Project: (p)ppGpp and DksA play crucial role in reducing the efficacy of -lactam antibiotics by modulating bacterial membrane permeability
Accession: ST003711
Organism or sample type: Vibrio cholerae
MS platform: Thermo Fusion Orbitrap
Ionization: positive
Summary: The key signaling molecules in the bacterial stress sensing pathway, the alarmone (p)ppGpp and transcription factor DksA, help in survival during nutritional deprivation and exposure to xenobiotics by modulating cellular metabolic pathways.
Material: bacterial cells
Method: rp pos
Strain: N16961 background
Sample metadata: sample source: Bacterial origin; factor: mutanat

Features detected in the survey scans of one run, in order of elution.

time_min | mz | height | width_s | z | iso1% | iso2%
2.23 | 237.1849 | 6.1e3 | 35 | - | - | -
2.23 | 146.9376 | 4.1e3 | 23 | - | - | -
2.23 | 161.1173 | 3.7e3 | 27 | - | - | -
2.26 | 148.9758 | 3.2e4 | 14 | - | - | -
2.26 | 207.1744 | 2.8e4 | 122 | - | - | -
2.26 | 152.9975 | 1.4e4 | 110 | - | - | -
2.26 | 167.0554 | 1.1e4 | 158 | - | - | -
2.26 | 163.1118 | 9.0e3 | 184 | - | - | -
2.26 | 149.0449 | 8.3e3 | 122 | - | - | -
2.26 | 310.0955 | 7.4e3 | 11 | - | - | -
2.26 | 556.1379 | 6.9e3 | 27 | - | - | -
2.26 | 288.1555 | 6.3e3 | 18 | - | - | -
2.26 | 163.9403 | 5.1e3 | 99 | - | - | -
2.26 | 201.1121 | 4.0e3 | 25 | - | - | -
2.26 | 211.1329 | 3.4e3 | 12 | - | - | -
2.26 | 153.0338 | 3.4e3 | 14 | - | - | -
2.29 | 278.5726 | 1.9e4 | 16 | - | - | -
2.29 | 143.1431 | 1.7e4 | 193 | - | - | -
2.29 | 130.9652 | 1.7e4 | 12 | - | - | -
2.29 | 199.2057 | 1.4e4 | 172 | - | - | -
2.29 | 183.1744 | 1.4e4 | 193 | - | - | -
2.29 | 161.0122 | 6.3e3 | 81 | - | - | -
2.29 | 455.4072 | 4.6e3 | 34 | - | - | -
2.29 | 174.1278 | 4.5e3 | 101 | - | - | -
2.29 | 95.0493 | 4.4e3 | 14 | - | - | -
2.29 | 207.2108 | 4.3e3 | 55 | - | - | -
2.32 | 149.9611 | 2.5e4 | 138 | - | - | -
2.32 | 141.0910 | 1.4e4 | 28 | - | - | -
2.32 | 260.1969 | 7.8e3 | 9 | - | - | -
2.32 | 269.1609 | 7.6e3 | 9 | - | - | -
2.32 | 225.1487 | 4.1e3 | 27 | - | - | -
2.32 | 302.1715 | 3.8e3 | 9 | - | - | -
2.32 | 205.1223 | 3.6e3 | 12 | - | - | -
2.32 | 617.1971 | 3.0e3 | 21 | - | - | -
2.35 | 372.1059 | 3.4e4 | 197 | - | - | -
2.35 | 118.9427 | 2.4e4 | 128 | - | - | -
2.35 | 115.1119 | 2.4e4 | 188 | - | - | -
2.35 | 344.1105 | 1.4e4 | 18 | - | - | -
2.35 | 284.2666 | 6.6e3 | 156 | - | - | -
2.35 | 372.3191 | 5.7e3 | 172 | - | - | -
2.35 | 146.0449 | 3.9e3 | 11 | - | - | -
2.35 | 116.0165 | 3.3e3 | 23 | - | - | -
2.38 | 99.1170 | 1.5e4 | 291 | - | - | -
2.38 | 97.0077 | 5.4e3 | 115 | - | - | -
2.38 | 117.1023 | 4.6e3 | 30 | - | - | -
2.38 | 177.9923 | 4.0e3 | 32 | - | - | -
2.38 | 316.1506 | 3.9e3 | 19 | - | - | -
2.41 | 165.0910 | 4.1e4 | 27 | - | - | -
2.41 | 387.0083 | 7.3e3 | 16 | - | - | -
2.41 | 268.0557 | 5.9e3 | 12 | - | - | -
2.41 | 118.0499 | 4.8e3 | 18 | - | - | -
2.41 | 203.1431 | 4.5e3 | 69 | - | - | -
2.41 | 483.2679 | 4.0e3 | 14 | - | - | -
2.43 | 283.0328 | 3.4e4 | 14 | - | - | -
2.43 | 513.1045 | 3.2e4 | 12 | 1 | 28 | -
2.43 | 533.1105 | 2.3e4 | 12 | - | - | -
2.43 | 569.0870 | 2.1e4 | 12 | - | - | -
2.43 | 573.0991 | 1.9e4 | 12 | - | - | -
2.43 | 609.0929 | 1.3e4 | 12 | - | - | -
2.43 | 352.0365 | 1.2e4 | 18 | - | - | -
2.43 | 631.0755 | 1.1e4 | 12 | - | - | -
2.43 | 383.0335 | 9.5e3 | 16 | - | - | -
2.43 | 757.1740 | 8.1e3 | 9 | - | - | -
2.43 | 590.0893 | 8.1e3 | 12 | - | - | -
2.43 | 557.1212 | 7.2e3 | 12 | - | - | -
2.43 | 701.1224 | 6.3e3 | 9 | - | - | -
2.43 | 347.0399 | 5.8e3 | 12 | - | - | -
2.43 | 365.0229 | 4.8e3 | 12 | - | - | -
2.43 | 563.0700 | 4.4e3 | 9 | - | - | -
2.46 | 426.1508 | 4.4e4 | 9 | 1 | 22 | -
2.46 | 313.0518 | 2.8e4 | 14 | - | - | -
2.46 | 345.0018 | 2.6e4 | 14 | - | - | -
2.46 | 542.0580 | 1.8e4 | 12 | 1 | 56 | -
2.46 | 315.0404 | 1.7e4 | 14 | - | - | -
2.46 | 596.1059 | 1.3e4 | 12 | - | - | -
2.46 | 130.9652 | 1.3e4 | 14 | - | - | -
2.46 | 579.0428 | 1.2e4 | 11 | - | - | -
2.46 | 275.1602 | 1.1e4 | 18 | - | - | -
2.46 | 386.0851 | 1.1e4 | 11 | - | - | -
2.46 | 578.0347 | 1.0e4 | 11 | - | - | -
2.46 | 519.1113 | 8.8e3 | 11 | - | - | -
2.46 | 508.1201 | 8.5e3 | 9 | - | - | -
2.46 | 133.0496 | 7.3e3 | 14 | - | - | -
2.46 | 147.0441 | 7.3e3 | 7 | - | - | -
2.46 | 571.0841 | 6.7e3 | 11 | - | - | -
2.46 | 327.0146 | 5.4e3 | 14 | - | - | -
2.46 | 434.2247 | 5.3e3 | 12 | - | - | -
2.46 | 630.1550 | 5.2e3 | 7 | - | - | -
2.46 | 258.2509 | 4.8e3 | 112 | - | - | -
2.46 | 346.0195 | 4.3e3 | 11 | - | - | -
2.49 | 343.9938 | 2.1e4 | 16 | - | - | -
2.49 | 448.1326 | 1.9e4 | 11 | 1 | 29 | -
2.49 | 123.0441 | 1.6e4 | 11 | - | - | -
2.49 | 224.0670 | 1.5e4 | 138 | - | - | -
2.49 | 771.1629 | 1.0e4 | 11 | - | - | -
2.49 | 450.1098 | 7.0e3 | 16 | - | - | -
2.49 | 470.1148 | 6.1e3 | 9 | - | - | -
2.49 | 246.0741 | 6.0e3 | 11 | - | - | -
2.49 | 361.0460 | 6.0e3 | 12 | - | - | -
2.49 | 289.0408 | 5.7e3 | 12 | - | - | -
